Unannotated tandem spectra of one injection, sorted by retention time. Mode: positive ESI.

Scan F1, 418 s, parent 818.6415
mz, Relative %
633.5823, 100
677.5519, 78
760.5873, 67
184.0728, 9

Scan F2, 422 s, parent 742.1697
mz, Relative %
724.6073, 100
562.5598, 49
601.5194, 29
264.2671, 20
627.5269, 19
580.5756, 13
725.5178, 12
278.2821, 9
184.0755, 8
544.5298, 5
627.5599, 5
544.5563, 4
601.4996, 4
341.3071, 4
600.5389, 3

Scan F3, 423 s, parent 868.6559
mz, Relative %
810.6027, 100
683.5977, 61
184.0721, 10

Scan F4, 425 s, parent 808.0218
mz, Relative %
789.6435, 100
627.5907, 42
262.2521, 17
609.5798, 13
263.2561, 11
626.5847, 7
645.6034, 6
790.6471, 4

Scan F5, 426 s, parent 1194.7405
mz, Relative %
1183.3877, 100
1120.3596, 42
1183.7186, 39
1120.6957, 15
1189.0658, 12
1177.7159, 10
1050.1959, 10
1173.2622, 9
289.1507, 8
1194.7543, 8
1087.3380, 7
1123.7266, 7
1184.0490, 7
937.1032, 6
1189.3937, 6
993.6512, 6
1178.0419, 5
614.3339, 5

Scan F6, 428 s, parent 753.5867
mz, Relative %
390.3092, 100
389.3058, 71
612.5447, 66
364.2642, 49
365.2654, 29
363.2888, 18
391.2804, 10
513.3160, 9
735.5496, 7
340.2935, 6
339.2896, 6
611.5403, 5
415.2834, 4
414.2805, 4
751.1627, 3

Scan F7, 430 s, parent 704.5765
mz, Relative %
340.2936, 100
563.5327, 78
341.2973, 69
339.2905, 59
365.2655, 48
314.2781, 44
364.2627, 34
313.2743, 31
366.2677, 30
391.2806, 26
315.2813, 24
392.2855, 17
390.2747, 16
562.5302, 12
686.5366, 10
561.5261, 7
464.3089, 7
463.3047, 6

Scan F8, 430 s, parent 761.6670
mz, Relative %
184.0729, 100
185.0758, 36
759.1582, 13
124.9994, 5

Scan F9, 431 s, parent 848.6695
mz, Relative %
830.6531, 100
184.0727, 94
668.5944, 44
761.5925, 33
650.5881, 32
663.6100, 22
661.6105, 16
575.5090, 13
264.2637, 9
662.6257, 8
790.5827, 7
663.6475, 7
662.5842, 6
845.8967, 6
766.5710, 5
686.6257, 5
549.4924, 5

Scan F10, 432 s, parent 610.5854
mz, Relative %
592.5669, 100
610.5801, 50
264.2680, 43
574.5534, 31
562.5587, 9
252.2664, 8
282.2816, 5
575.4980, 4

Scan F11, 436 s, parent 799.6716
mz, Relative %
781.6390, 100
619.5854, 33
601.5745, 28
264.2682, 8
618.5837, 6
637.5991, 5
600.5734, 5
265.2711, 5
589.5764, 5
603.5930, 3

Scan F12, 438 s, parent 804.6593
mz, Relative %
746.6053, 100
417.3357, 17
184.0729, 12
663.5667, 8
388.2597, 7

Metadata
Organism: Mus musculus
This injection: material: sciatic nerve; strain: C57BL/6; time: 24 weeks of age; treatment: high-fat diet plus streptozotocin, diet reversed to control
Data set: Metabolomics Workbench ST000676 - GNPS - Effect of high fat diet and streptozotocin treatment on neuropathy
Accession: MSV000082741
